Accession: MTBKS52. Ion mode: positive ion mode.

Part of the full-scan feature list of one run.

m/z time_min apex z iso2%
524.066 1.47 1.4e1 - -
163.099 1.47 1.0e1 - -
281.999 1.47 8.1e0 - -
113.024 1.48 6.7e1 - -
143.036 1.48 4.8e1 - -
141.015 1.48 3.6e1 - -
643.180 1.48 2.5e1 - -
223.073 1.48 1.2e1 - -
322.095 1.49 8.3e1 - -
157.019 1.49 7.8e1 - -
450.989 1.49 4.6e1 - -
187.117 1.50 4.1e1 - -
348.107 1.51 1.8e1 - -
147.035 1.51 4.7e1 - -
263.969 1.51 2.5e1 - -
143.041 1.52 1.5e1 - -
116.075 1.52 1.1e1 - -
189.038 1.53 1.4e1 - -
163.106 1.54 1.0e1 - -
113.967 1.56 3.2e1 - -
127.048 1.56 1.2e1 - -
120.075 1.56 5.1e0 - -
281.972 1.56 3.0e0 - -
184.966 1.57 7.1e0 - -
141.967 1.59 4.8e1 - -
256.144 1.59 2.3e1 - -
145.938 1.59 7.7e0 - -
131.054 1.59 7.1e0 - -
158.967 1.60 3.9e1 - -
114.077 1.60 1.7e1 - -
134.045 1.60 7.1e0 - -
439.120 1.60 5.1e0 - -
130.054 1.61 7.6e1 - -
263.986 1.61 6.1e0 - -
221.045 1.62 4.1e0 - -
100.930 1.62 2.0e0 - -
115.957 1.62 5.7e0 - -
130.969 1.63 3.2e1 - -
142.972 1.63 5.1e0 - -
102.100 1.64 6.1e0 - -
